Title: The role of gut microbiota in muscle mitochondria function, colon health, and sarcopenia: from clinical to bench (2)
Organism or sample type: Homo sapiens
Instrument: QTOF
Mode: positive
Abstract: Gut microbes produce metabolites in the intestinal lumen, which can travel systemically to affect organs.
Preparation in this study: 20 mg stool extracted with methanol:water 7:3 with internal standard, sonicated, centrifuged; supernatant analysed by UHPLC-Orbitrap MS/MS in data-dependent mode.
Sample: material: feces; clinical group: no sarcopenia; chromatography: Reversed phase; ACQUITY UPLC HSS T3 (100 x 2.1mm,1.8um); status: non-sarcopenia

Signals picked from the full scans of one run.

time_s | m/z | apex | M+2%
188 | 308.1 | 5.6e2 | -
188 | 213.1 | 5.3e2 | -
188 | 127.1 | 3.8e2 | -
188 | 273.2 | 3.0e2 | -
188 | 155.1 | 2.8e2 | -
189 | 100.1 | 1.8e3 | -
189 | 188.1 | 9.3e2 | -
189 | 269.1 | 6.2e2 | -
189 | 81.1 | 5.7e2 | -
189 | 337.2 | 4.1e2 | -
189 | 107.1 | 3.4e2 | -
189 | 243.2 | 6.3e2 | -
189 | 160.1 | 5.8e2 | -
189 | 356.2 | 4.6e2 | -
189 | 175.0 | 4.3e2 | -
189 | 328.2 | 3.4e2 | -
189 | 137.1 | 3.3e2 | -
190 | 125.0 | 4.5e2 | -
190 | 126.1 | 1.1e3 | -
190 | 84.1 | 1.0e3 | -
190 | 244.1 | 9.0e2 | -
190 | 153.1 | 6.4e2 | -
190 | 377.1 | 4.9e2 | -
190 | 161.1 | 4.0e2 | -
190 | 214.1 | 3.9e2 | -
191 | 158.1 | 1.2e3 | -
191 | 283.1 | 8.3e2 | -
191 | 227.1 | 8.0e2 | -
191 | 309.1 | 7.8e2 | -
191 | 307.1 | 5.2e2 | -
191 | 339.2 | 4.7e2 | -
191 | 328.2 | 4.4e2 | -
191 | 114.1 | 4.2e2 | -
191 | 209.1 | 8.0e2 | -
191 | 477.2 | 6.8e2 | -
191 | 472.3 | 5.7e2 | -
191 | 311.1 | 5.2e2 | -
191 | 342.2 | 5.1e2 | -
191 | 354.1 | 4.3e2 | -
191 | 131.9 | 3.7e2 | -
191 | 323.2 | 3.5e2 | -
191 | 241.1 | 3.3e2 | -
191 | 302.2 | 2.9e2 | -
192 | 199.1 | 7.6e2 | -
192 | 165.1 | 6.7e2 | -
192 | 215.1 | 6.3e2 | -
192 | 143.1 | 5.3e2 | -
192 | 336.2 | 4.7e2 | -
192 | 71.0 | 3.7e2 | -
192 | 175.0 | 4.9e2 | -
192 | 282.2 | 4.2e2 | -
192 | 91.1 | 3.5e2 | -
192 | 194.1 | 2.8e2 | -
193 | 321.2 | 9.9e2 | -
193 | 248.2 | 8.0e2 | -
193 | 302.2 | 4.2e2 | -
193 | 93.1 | 4.2e2 | -
193 | 160.1 | 4.1e2 | -
193 | 279.2 | 4.1e2 | -
193 | 327.1 | 3.5e2 | -
193 | 85.1 | 2.8e2 | -
193 | 325.2 | 2.4e2 | -
193 | 362.2 | 9.5e2 | -
193 | 146.1 | 3.9e2 | -
194 | 211.1 | 5.6e2 | -
194 | 137.0 | 3.1e2 | -
194 | 182.1 | 1.5e3 | -
194 | 349.2 | 9.4e2 | -
194 | 136.1 | 9.2e2 | -
194 | 324.2 | 5.9e2 | -
194 | 446.3 | 5.2e2 | -
194 | 451.2 | 4.9e2 | -
194 | 180.1 | 4.3e2 | -
194 | 496.3 | 4.1e2 | -
194 | 94.0 | 3.5e2 | -
195 | 453.2 | 1.4e3 | -
195 | 147.1 | 1.2e3 | -
195 | 415.3 | 8.7e2 | -
195 | 256.2 | 6.1e2 | -
195 | 215.2 | 5.8e2 | -
195 | 355.2 | 5.1e2 | -
195 | 238.1 | 4.9e2 | -
195 | 119.1 | 4.3e2 | -
195 | 313.2 | 4.1e2 | -
195 | 53.0 | 3.4e2 | -
195 | 295.2 | 3.2e2 | -
195 | 148.1 | 1.8e3 | -
195 | 283.1 | 6.8e2 | -
195 | 280.2 | 5.2e2 | -
195 | 377.2 | 3.9e2 | -
196 | 334.1 | 1.2e3 | -
196 | 164.1 | 7.4e2 | -
196 | 316.2 | 4.3e2 | -
196 | 322.2 | 3.1e2 | -
196 | 123.0 | 2.9e2 | -
196 | 167.1 | 1.1e3 | -
196 | 237.1 | 9.0e2 | -
196 | 269.1 | 6.5e2 | -
196 | 253.1 | 4.8e2 | -
196 | 359.2 | 4.5e2 | -
